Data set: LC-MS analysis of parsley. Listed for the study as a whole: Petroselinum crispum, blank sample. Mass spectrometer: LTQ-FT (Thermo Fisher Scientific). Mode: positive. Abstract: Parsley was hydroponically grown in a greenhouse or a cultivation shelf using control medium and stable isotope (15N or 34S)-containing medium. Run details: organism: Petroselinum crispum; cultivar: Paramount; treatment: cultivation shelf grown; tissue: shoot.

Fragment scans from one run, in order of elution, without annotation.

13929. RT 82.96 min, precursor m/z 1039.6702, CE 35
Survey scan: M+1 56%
502.4327:305 503.4728:383 504.4536:31 520.4211:984 521.4136:999 522.3834:98 534.3868:76 535.4904:82 623.4230:63 624.3085:110

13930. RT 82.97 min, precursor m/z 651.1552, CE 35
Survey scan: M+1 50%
271.0566:999 433.1714:57 464.9124:25 475.1508:33 501.2366:22 519.1574:614 565.1677:74 632.8342:62 633.6454:25

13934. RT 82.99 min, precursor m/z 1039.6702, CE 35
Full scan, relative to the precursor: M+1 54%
502.4373:344 503.5181:328 504.4302:30 520.4755:999 521.4416:799 522.4529:80 534.4946:61 535.5667:83 623.2603:55 624.2911:91 625.3228:21 981.8254:26

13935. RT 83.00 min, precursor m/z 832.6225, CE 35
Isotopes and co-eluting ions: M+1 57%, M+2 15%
337.2924:60 419.3206:224 478.3400:29 496.4912:999 814.4924:55

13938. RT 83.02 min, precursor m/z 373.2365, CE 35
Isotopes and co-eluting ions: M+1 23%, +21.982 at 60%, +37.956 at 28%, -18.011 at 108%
115.9824:64 136.9477:44 151.0729:69 177.1963:58 178.0119:51 189.0148:138 190.1316:80 191.1989:223 202.1084:158 203.0357:255 204.2474:152 204.9742:53 229.1387:40 235.1930:57 244.0526:48 255.2018:172 257.1991:190 273.1544:168 279.3199:168 280.2233:39 283.2330:264 287.1115:71 288.9872:48 295.2396:44 299.2821:87 310.3173:62 313.2749:105 327.3403:153 329.1901:56 332.2637:44 337.2503:226 341.3119:45 345.2718:109 355.3461:999 357.4383:53 363.7328:142

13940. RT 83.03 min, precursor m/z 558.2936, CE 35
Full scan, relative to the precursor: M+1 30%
185.0700:69 188.0978:30 201.0965:284 247.0837:26 295.1776:112 319.0851:77 325.9579:50 338.2190:36 351.4035:63 352.1403:31 355.2697:32 358.2538:26 360.8328:47 387.4414:58 439.3013:39 447.3827:31 450.4500:26 465.5654:36 473.4856:52 484.1594:55 487.3690:42 489.2438:25 490.2991:85 497.5370:25 498.7224:60 499.3582:999 502.5405:85 513.4549:34 520.8444:35 522.3480:37 525.6844:47 534.7503:29 539.6022:52 540.4366:65 543.0026:83 548.8773:42

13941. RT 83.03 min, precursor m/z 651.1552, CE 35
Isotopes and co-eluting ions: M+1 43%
271.0812:999 433.0044:65 464.8625:23 475.1722:32 501.3026:23 519.1744:696 565.2234:54 632.5919:45 633.4871:49

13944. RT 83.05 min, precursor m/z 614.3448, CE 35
191.1183:174 217.2721:178 225.0376:162 235.1535:200 328.0272:456 351.0618:340 359.3949:170 366.9934:184 372.4459:163 389.3627:308 411.3026:346 437.4128:201 443.7354:151 464.7200:212 466.3934:181 468.9393:209 483.4066:202 501.0755:177 502.5289:161 520.4412:159 521.4039:157 524.9094:201 526.6379:313 553.3577:465 555.3017:166 565.1854:174 567.2813:167 568.3962:565 569.8246:291 573.1092:192 577.5394:281 595.4873:604 596.6399:999 597.4340:145 604.3528:217 605.7686:155

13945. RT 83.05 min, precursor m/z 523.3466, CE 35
184.0387:293 185.1274:123 186.0503:148 187.0788:35 441.1091:28 502.6555:35 504.3691:999 505.4124:794

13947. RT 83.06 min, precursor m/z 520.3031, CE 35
184.0666:275 502.3825:999

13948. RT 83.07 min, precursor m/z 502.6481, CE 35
162.9017:55 180.7914:33 307.2971:27 334.3676:20 443.3038:677 444.3225:999 484.4241:60 485.4500:31

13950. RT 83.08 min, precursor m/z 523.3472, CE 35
184.0126:247 185.1396:145 186.1573:110 187.0253:21 504.3801:999 505.4741:679

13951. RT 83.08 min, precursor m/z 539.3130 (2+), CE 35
189.9122:26 195.2605:30 240.0537:24 337.1994:36 341.6285:33 362.1049:21 371.3506:56 374.8281:24 380.4624:21 467.4108:89 483.4556:26 499.2513:84 501.0272:57 502.4684:502 509.9291:999 520.4026:34 521.5215:57 530.4676:27 558.3366:142 559.2168:27 683.3768:29 838.7309:36 885.5375:34 915.4681:61 974.5830:444 975.5706:27

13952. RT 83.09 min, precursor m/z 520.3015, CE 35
184.0454:298 502.4184:999

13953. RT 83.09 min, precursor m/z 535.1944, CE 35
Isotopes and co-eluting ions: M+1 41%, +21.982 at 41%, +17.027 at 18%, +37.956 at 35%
191.2079:77 198.0452:105 268.3125:81 276.9260:142 287.2505:168 308.1197:84 313.2742:141 316.2338:74 327.1229:136 333.2159:242 339.3500:74 341.2341:115 351.2340:187 354.8627:88 367.1723:104 383.4578:75 391.2962:201 402.8693:75 443.3950:130 452.7548:152 454.6696:75 460.1944:106 464.4413:99 475.3571:80 477.2708:114 493.0184:161 498.5657:290 503.4870:301 505.4412:252 507.9526:84 516.3749:999 517.4382:973 519.4103:73 520.5316:177 521.4999:119 525.7653:273

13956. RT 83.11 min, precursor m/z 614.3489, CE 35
238.1429:75 290.2949:94 322.1623:94 335.0740:87 337.8662:108 344.8723:106 375.4349:133 427.2936:137 453.3032:104 454.3249:86 456.4338:81 459.3220:83 470.3887:90 471.4467:93 479.3372:163 483.4323:102 485.2137:122 515.4796:158 516.2886:161 523.2481:88 527.8281:260 549.2390:318 550.4378:133 554.6146:130 555.4091:160 556.2259:87 558.9643:114 562.8352:131 568.1725:191 571.4108:107 576.9237:82 578.2824:350 582.3182:90 595.5369:999 596.5208:799 597.5284:130

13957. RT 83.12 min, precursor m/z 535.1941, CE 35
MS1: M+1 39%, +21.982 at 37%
222.0372:191 227.2441:156 238.1927:92 267.8838:133 309.0970:155 319.1362:94 333.2938:96 341.2119:225 351.3154:162 366.9673:120 380.2332:79 401.0108:104 405.4360:90 409.2137:105 417.0634:85 424.3901:157 431.3872:81 449.3705:145 460.5338:168 461.4601:142 462.2983:98 469.0313:197 473.5413:194 474.7111:150 475.4788:209 479.4924:85 491.5565:107 493.5282:117 498.3047:103 512.8199:110 516.3420:663 517.2881:999 520.5200:171 521.4944:85 525.1688:78 526.4512:302

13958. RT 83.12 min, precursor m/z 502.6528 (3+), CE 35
162.9159:85 176.9265:22 181.0806:31 307.2668:30 308.3547:32 443.3248:738 444.3122:999 484.3686:48 485.6142:58

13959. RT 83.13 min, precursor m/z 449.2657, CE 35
169.0228:65 187.0066:20 245.2107:38 262.8770:44 279.7758:39 290.2866:35 312.1261:22 319.3913:41 337.3750:999 350.3848:37 351.0666:53 377.1682:30 403.2925:37 404.7895:39 405.4806:27 406.4440:24 408.1441:28 412.4377:69 413.1624:21 418.4712:63 420.3908:43 431.2915:699 440.1462:31 440.8049:21

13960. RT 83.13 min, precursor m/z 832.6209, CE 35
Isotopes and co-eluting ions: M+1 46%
337.3287:50 419.3954:164 420.4142:33 478.3784:50 496.4277:999 497.5128:232

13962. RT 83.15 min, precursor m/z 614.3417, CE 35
223.1977:171 305.1940:240 333.1239:105 368.2276:227 371.2016:132 373.4458:125 379.0365:128 388.3458:113 416.3846:139 427.4365:109 439.3340:196 463.0872:112 498.7687:105 507.5333:173 508.2647:125 509.4482:120 515.3569:172 521.4142:308 523.5779:230 526.4030:164 539.6735:173 540.4820:158 553.3373:105 559.5402:161 564.4438:151 565.6713:111 566.5436:172 569.3376:128 570.4572:273 577.4584:477 578.4431:297 582.2189:143 595.4814:999 596.4233:742 597.4070:650 604.7609:231

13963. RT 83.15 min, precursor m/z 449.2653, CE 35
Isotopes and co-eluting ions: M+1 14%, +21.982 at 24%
168.9423:52 263.3003:36 267.1667:32 280.0694:28 337.3871:999 351.3352:57 378.3441:20 389.3235:57 402.3774:20 405.2711:34 413.3524:46 430.6529:186 431.2849:513 432.1468:26 440.0236:51 441.0439:32

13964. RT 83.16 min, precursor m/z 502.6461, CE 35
163.0723:81 163.9724:23 181.0156:33 307.3796:32 443.3035:669 444.3928:999 484.2759:34

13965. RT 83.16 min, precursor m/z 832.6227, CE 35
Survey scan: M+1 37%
419.3423:201 420.3719:52 478.3588:34 496.4665:999 497.4115:269 815.3403:48

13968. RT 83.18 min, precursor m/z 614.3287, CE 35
276.9725:142 301.1272:116 306.9945:138 329.2502:159 348.7606:142 360.1674:167 387.8822:167 395.3579:128 415.3672:131 419.3890:152 425.1573:173 430.6656:241 433.3539:115 466.5287:182 467.4355:141 472.7300:120 484.8207:195 501.2030:142 508.3868:165 513.0052:142 516.4243:211 525.7036:174 532.3526:133 539.5042:129 544.4645:195 551.5118:160 557.6795:316 567.5654:148 569.0161:177 577.4549:357 578.4981:239 582.3769:161 591.9100:172 593.0818:162 595.4849:999 596.6397:868

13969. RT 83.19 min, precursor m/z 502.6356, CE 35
162.9285:49 163.8409:28 181.0650:45 307.2439:29 308.2521:25 320.3148:21 334.2905:21 443.2886:832 444.3272:999 484.2489:50 485.5015:47

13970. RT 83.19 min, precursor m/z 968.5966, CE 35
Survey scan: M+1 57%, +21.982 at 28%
355.2819:351 404.3436:269 411.2001:467 487.5090:156 495.2326:362 514.4356:703 563.3110:269 620.0288:301 638.5862:175 639.4938:269 652.7046:269 655.5226:499 670.3729:168 674.3652:321 699.5234:425 717.3298:295 761.3141:279 804.1161:517 806.4640:913 814.9566:185 821.7570:811 825.4742:817 833.1401:605 838.5759:177 839.5274:635 850.6683:186 865.7910:436 870.9476:112 878.6223:185 895.7272:165 907.6237:195 916.3950:322 920.7955:351 937.8952:406 950.0363:999 950.7272:370

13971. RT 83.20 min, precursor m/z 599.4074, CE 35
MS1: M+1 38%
182.1234:111 185.1086:71 203.1169:63 207.1521:30 209.0457:37 211.1309:32 221.1775:200 232.9869:37 244.0969:84 245.1313:38 262.0077:999 263.1476:147 281.1718:49 311.3205:28 333.3132:29 347.3168:27 353.4078:28 365.3976:37 377.2768:35 391.3977:98 401.2656:26 415.0769:31 419.2872:36 441.5229:40 453.4677:30 454.7181:31 456.4921:29 489.4902:46 502.5565:35 507.4530:495 538.8226:29 563.6940:46 569.3435:31 571.5964:33 580.4784:414 581.5386:445

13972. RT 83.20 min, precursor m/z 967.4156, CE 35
375.2335:139 383.2025:191 511.4269:216 519.0633:181 576.1882:234 594.6222:327 596.0676:178 638.3475:158 651.5236:88 689.8057:244 701.6765:284 702.6639:111 711.1802:433 713.2518:100 721.6779:179 757.8572:266 817.6085:125 823.7586:356 825.5629:420 853.7528:194 860.6025:121 864.5091:93 865.8630:232 874.6667:231 889.5279:234 890.6013:113 896.4904:112 905.6653:226 913.8461:107 921.6132:201 922.9267:436 932.7929:139 934.4986:247 937.4412:183 948.2617:999 949.2938:786

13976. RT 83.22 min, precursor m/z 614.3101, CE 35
176.9218:85 295.1813:118 301.2511:72 304.9026:133 315.9877:105 339.9512:107 351.1115:226 353.0854:72 369.2427:98 375.4595:102 392.2587:77 409.2217:89 435.3305:74 450.1017:84 455.3813:117 460.3254:122 483.5845:80 497.2520:110 502.2993:160 516.5845:106 520.5576:72 535.3603:111 541.4968:129 551.5638:73 555.1273:198 557.1907:93 568.4641:133 569.5615:122 577.4102:71 581.2286:104 585.2285:162 590.6707:189 595.4381:999 596.4351:688 597.4333:184 604.5101:124
